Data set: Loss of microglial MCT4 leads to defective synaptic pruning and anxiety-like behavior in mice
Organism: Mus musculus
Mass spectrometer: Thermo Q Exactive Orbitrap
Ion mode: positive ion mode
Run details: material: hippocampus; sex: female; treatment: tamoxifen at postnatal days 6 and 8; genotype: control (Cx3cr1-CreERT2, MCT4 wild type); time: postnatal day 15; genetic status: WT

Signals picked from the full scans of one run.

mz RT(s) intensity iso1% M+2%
129.959 109 5.4e4 - -
119.086 109 5.1e4 - -
303.059 109 4.9e4 - -
195.138 109 4.7e4 - -
184.990 109 4.3e4 - -
187.127 109 3.9e4 - -
197.013 109 3.6e4 - -
172.133 109 5.6e5 - -
146.981 109 5.1e5 - -
88.509 109 4.7e5 - -
334.168 109 3.8e5 36 -
180.022 109 2.6e5 - -
81.045 109 2.2e5 - -
290.195 109 1.8e5 - -
132.035 109 1.2e5 - -
155.107 109 1.0e5 - -
109.101 109 1.0e5 - -
157.006 109 1.0e5 - -
522.356 109 9.3e4 - -
115.077 109 8.4e4 - -
117.066 109 8.4e4 - -
165.983 109 8.1e4 - -
162.575 109 7.9e4 - -
202.159 109 6.4e4 - -
110.008 109 6.3e4 - -
518.322 109 4.9e4 - -
73.047 109 4.8e4 - -
132.048 109 4.5e4 - -
99.055 109 4.4e4 - -
86.097 109 4.3e4 - -
132.531 109 3.8e5 - -
116.107 109 2.0e5 - -
95.060 109 1.5e5 - -
129.536 109 1.1e5 - -
163.991 109 1.0e5 - -
108.023 109 9.7e4 - -
115.073 109 9.3e4 - -
100.112 109 6.6e4 - -
73.532 109 5.0e4 - -
183.982 109 4.5e4 - -
439.302 109 3.7e4 - -
354.932 109 3.5e4 - -
165.091 109 3.5e4 - -
110.031 109 3.4e4 - -
81.521 110 7.9e5 - -
164.136 110 3.0e4 - -
205.017 110 2.6e5 - -
194.118 110 1.6e5 - -
85.067 110 1.2e5 - -
310.162 110 8.9e4 39 -
112.021 110 7.6e4 - -
223.181 110 6.7e4 - -
330.228 110 6.2e4 - -
372.244 110 4.9e4 - -
169.006 110 4.5e4 - -
353.145 110 4.4e4 - -
523.359 110 4.0e4 - -
124.040 110 3.7e4 - -
144.102 110 3.4e4 - -
242.023 110 3.3e4 - -
234.170 110 2.8e4 - -
525.375 111 8.4e4 - -
423.740 111 6.1e4 - -
181.123 111 5.0e4 - -
138.991 111 3.2e4 - -
104.016 111 2.9e4 - -
106.053 111 2.6e4 - -
390.207 111 4.7e5 32 -
218.121 111 8.2e4 - -
417.751 111 3.1e4 - -
190.072 111 1.8e5 - -
410.762 111 1.2e5 - -
438.298 111 1.2e5 - -
274.625 111 8.7e4 30 -
503.297 111 4.4e4 - -
407.259 111 4.1e4 - -
433.768 111 3.9e4 - -
84.508 112 9.3e4 - -
132.035 112 8.4e4 - -
454.293 112 5.2e4 - -
308.091 112 3.6e4 - -
84.619 112 3.3e4 - -
884.544 112 2.9e4 - -
121.101 112 2.8e4 - -
77.043 112 2.2e4 - -
143.082 112 2.1e4 - -
544.340 112 5.8e5 28 8
494.324 112 3.9e5 25 -
299.633 112 2.1e5 34 -
399.770 112 1.5e5 55 -
464.314 112 1.3e5 24 -
426.358 112 1.3e5 29 -
126.022 112 4.5e4 - -
128.107 112 4.1e4 - -
408.258 112 3.9e5 32 -
524.371 112 2.8e5 - -
496.340 112 2.6e5 29 -
432.764 112 1.7e5 - -
430.748 112 1.6e5 55 -
415.261 112 1.2e5 - -
90.507 112 1.1e5 - -
610.336 112 1.0e5 - -
115.077 112 1.0e5 - -
566.322 112 8.0e4 - -
432.257 112 7.6e4 - -
406.759 112 7.2e4 - -
428.270 112 6.6e4 - -
480.309 112 6.3e4 - -
216.142 112 6.2e4 - -
478.330 112 6.1e4 34 -
516.306 112 4.8e4 - -
374.212 112 4.2e4 - -
239.166 112 3.6e4 - -
132.056 112 3.5e4 - -
114.558 112 3.5e4 - -
397.325 112 3.3e4 - -
424.272 112 3.1e4 - -
258.280 112 3.0e4 - -
860.511 112 2.3e4 - -
132.066 112 2.1e4 - -
257.222 113 4.9e5 - -
418.748 113 4.5e5 24 -
101.071 113 4.3e5 5 -
434.233 113 2.0e5 30 -
141.103 113 1.6e5 - -
804.553 113 1.6e5 47 -
290.610 113 1.6e5 28 -
97.076 113 1.3e5 - -
420.764 113 9.8e4 - -
411.264 113 6.6e4 - -
421.772 113 5.4e4 - -
106.046 113 5.1e4 - -
230.248 113 3.9e4 - -
179.071 113 3.7e4 - -
402.735 113 3.6e4 - -
176.056 113 3.5e4 - -
831.571 113 3.3e4 - -
411.740 113 2.4e4 - -
169.086 113 2.0e4 - -
526.293 113 3.5e5 32 -
86.951 113 6.8e4 - -
389.727 113 5.4e4 - -
425.279 113 3.0e4 - -
209.013 113 2.1e4 - -
68.993 113 1.8e5 - -
186.131 114 3.2e5 12 -
431.756 114 1.7e5 - -
502.293 114 1.6e5 - -
110.017 114 1.3e5 - -
830.568 114 5.8e4 - -
332.332 114 5.8e4 - -
155.143 114 5.0e4 - -
769.558 114 3.5e4 - -
636.351 114 3.4e4 - -
783.071 114 2.9e4 - -
776.558 114 2.8e4 - -
409.259 114 2.7e4 - -
799.541 114 2.6e4 - -
128.071 114 2.0e4 - -
768.589 114 1.8e4 - -
419.250 114 2.7e5 10 -
127.016 114 1.6e5 - -
253.143 114 7.8e4 - -
246.087 114 5.1e4 - -
611.339 114 3.8e4 - -
829.555 114 3.4e4 - -
571.286 114 2.8e4 - -
97.065 114 1.9e4 - -
98.984 114 7.1e5 - -
140.011 114 6.8e5 - -
155.047 114 3.8e5 - -
205.060 114 2.5e5 - -
423.264 114 1.6e4 - -
790.539 115 2.8e4 - -
580.361 115 2.3e4 - -
754.538 115 2.3e4 - -
796.584 115 2.2e4 - -
179.064 115 2.0e4 - -
139.112 115 2.0e4 - -
626.331 115 1.8e4 - -
621.303 115 1.7e4 - -
699.371 115 1.6e4 - -
124.957 115 1.5e4 - -
200.165 115 8.2e4 - -
232.137 115 7.8e4 - -
73.029 115 2.2e4 - -
444.257 115 2.1e4 - -
771.576 115 1.9e4 - -
142.123 115 1.5e4 - -
226.180 115 1.7e5 - -
244.191 115 1.5e5 - -
756.553 115 7.8e4 48 -
415.763 115 7.8e4 - -
570.283 115 7.0e4 - -
104.107 115 6.7e4 - -
207.124 115 5.1e4 - -
732.555 115 4.2e4 - -
836.616 115 3.8e4 62 -
752.558 115 3.7e4 51 -
357.302 115 3.3e4 - -
428.771 115 3.2e4 - -
594.377 115 2.5e4 - -
81.617 115 2.1e4 - -
125.060 115 1.6e4 - -
624.351 115 1.6e4 - -
209.154 115 1.2e4 - -
372.311 116 3.5e5 24 -
300.290 116 2.6e5 18 -
84.508 116 1.8e5 - -
282.279 116 8.7e4 22 -
768.554 116 6.4e4 - -
246.243 116 5.2e4 - -
729.591 116 3.9e4 - -
781.558 116 3.8e4 - -
813.615 116 3.7e4 - -
510.355 116 2.3e4 - -
744.554 116 2.2e4 - -
227.164 116 1.9e4 - -
66.034 116 1.8e4 - -
528.308 116 1.7e4 - -
520.340 117 7.6e4 - -
774.601 117 1.6e4 - -
806.570 117 7.2e5 63 -
734.570 117 6.2e5 44 10
374.212 117 6.1e5 28 -
786.602 117 4.3e5 54 -
788.617 117 2.8e5 42 10
84.508 117 2.3e5 - -
832.585 117 1.6e5 59 29
792.554 117 1.6e5 49 22
86.951 117 1.3e5 - -
724.528 117 1.1e5 53 -
731.607 117 1.1e5 55 13
360.196 117 1.1e5 - -
84.619 117 1.1e5 - -
746.606 117 1.0e5 39 -
780.555 117 9.6e4 - -
750.544 117 8.7e4 63 -
730.539 117 7.6e4 - -
748.528 117 7.3e4 - -
764.524 117 6.9e4 56 -
774.543 117 6.1e4 - -
87.062 117 5.8e4 - -
335.222 117 5.4e4 - -
184.074 117 5.2e4 - -
530.324 117 5.1e4 - -
766.538 117 4.7e4 - -
838.632 117 4.4e4 47 -
798.539 117 4.2e4 - -
746.569 117 4.2e4 - -
89.841 117 3.9e4 - -
704.523 117 3.8e4 64 -
758.568 117 3.8e4 77 -
90.065 117 3.5e4 - -
854.570 117 3.4e4 63 -
89.617 117 3.4e4 - -
788.047 117 3.0e4 - -
526.313 117 3.0e4 - -
791.542 117 2.9e4 - -
706.537 117 2.4e4 - -
84.731 117 2.4e4 - -
720.554 117 2.3e4 - -
111.023 117 2.0e4 - -
89.729 117 2.0e4 - -
87.174 117 2.0e4 - -
90.177 117 2.0e4 - -
89.953 117 2.0e4 - -
733.557 117 1.9e4 - -
730.594 117 1.9e4 - -
678.507 117 1.9e4 - -
811.544 117 1.9e4 - -
596.319 117 1.8e4 - -
812.551 117 1.8e4 - -
858.600 117 1.7e4 - -
81.729 117 1.6e4 - -
638.366 117 1.4e4 - -
821.533 117 1.3e4 - -
620.392 117 1.3e4 - -
836.547 117 1.3e4 - -
796.078 117 1.2e4 - -
772.525 117 1.2e4 - -
637.355 117 1.1e4 - -
242.284 117 1.1e4 - -
252.175 117 8.9e3 - -
132.035 117 2.4e4 - -
317.211 117 1.8e4 - -
86.097 117 1.6e4 - -
151.112 117 1.2e4 - -
187.127 117 1.1e4 - -
214.180 118 3.0e4 - -
99.081 118 2.3e4 - -
386.212 118 2.2e4 - -
744.589 118 1.2e4 - -
91.505 118 8.2e3 - -
284.295 118 2.6e4 - -
147.984 118 9.5e3 - -
388.227 119 6.2e5 29 3
331.248 119 3.2e4 - -
788.549 119 1.0e4 - -
770.565 119 1.0e4 - -
755.542 119 7.4e3 - -
652.382 119 7.1e3 - -
608.392 119 6.7e3 - -
800.548 119 6.3e3 - -
72.081 119 4.6e3 - -
84.058 119 2.6e5 - -
482.324 119 3.1e4 27 -
331.217 119 1.6e4 - -
166.112 119 1.3e4 - -
156.042 119 1.2e4 - -
778.537 119 1.0e4 - -
360.275 119 8.1e3 - -
94.065 119 7.1e3 - -
859.604 119 6.0e3 - -
812.047 119 5.9e3 - -
302.306 119 5.4e3 - -
404.222 120 7.9e4 32 -
246.152 120 7.1e4 - -
149.024 120 1.3e4 - -
834.530 120 6.8e3 - -
163.076 120 3.3e4 - -
136.022 120 1.0e4 - -
239.128 121 3.6e4 - -
261.110 121 3.2e4 - -
824.550 121 4.6e3 - -
837.550 121 3.1e3 - -
81.288 121 2.4e3 - -
84.064 121 6.2e5 - -
228.196 121 1.0e5 - -
307.227 121 4.0e4 - -
74.071 121 2.6e4 - -
90.065 121 2.0e4 - -
89.841 121 1.7e4 - -
89.617 121 1.6e4 - -
81.617 121 1.3e4 - -
217.105 121 1.0e4 - -
304.300 121 9.6e3 - -
90.177 121 9.5e3 - -
398.327 121 8.2e3 - -
211.170 121 6.6e3 - -
409.260 121 6.0e3 - -
761.645 121 5.3e3 - -
760.677 121 5.0e3 - -
795.610 121 4.7e3 - -
721.557 121 2.8e3 - -
195.640 121 2.4e3 - -
496.340 122 2.5e5 29 3
518.322 122 7.0e3 - -
296.147 122 5.9e3 - -
84.619 122 3.8e4 - -
152.047 122 5.0e3 - -
87.510 122 3.9e3 - -
719.542 122 3.7e3 - -
791.626 122 3.6e3 - -
80.501 122 2.5e3 - -
325.238 123 2.3e4 - -
760.514 123 8.8e3 - -
132.003 123 3.9e3 - -
779.542 123 3.4e3 - -
88.060 123 3.2e3 - -
173.079 123 6.0e3 - -
411.741 123 2.6e3 - -
418.238 124 6.6e4 26 -
289.216 124 2.1e4 17 -
87.399 124 7.9e3 - -
84.731 124 7.4e3 - -
748.580 124 2.5e3 - -
399.331 124 2.4e3 - -
144.982 124 2.5e5 - -
225.196 124 5.9e4 - -
113.071 124 2.5e4 - -
120.026 124 3.3e3 - -
208.040 124 3.2e3 - -
158.154 125 8.8e4 - -
89.507 125 2.6e4 - -
267.175 125 2.0e4 - -
129.959 125 2.4e3 - -
415.212 125 1.5e5 - -
432.239 125 4.7e4 - -
602.273 125 8.1e3 - -
143.061 125 3.2e3 - -
172.170 126 1.3e4 - -
68.993 126 2.8e3 - -
344.300 126 2.5e3 - -
760.528 126 3.5e3 - -
74.071 127 1.2e4 - -
402.736 127 4.1e3 - -
741.527 127 3.7e3 - -
423.770 127 2.8e3 - -
84.619 127 2.8e4 - -
812.523 127 1.7e4 49 -
343.296 127 9.6e3 - -
260.168 127 9.2e3 - -
814.536 127 7.9e3 - -
754.572 127 4.3e3 - -
878.570 127 4.2e3 75 -
89.729 127 3.9e3 - -
797.589 127 3.9e3 - -
87.174 127 3.5e3 - -
746.513 127 3.2e3 - -
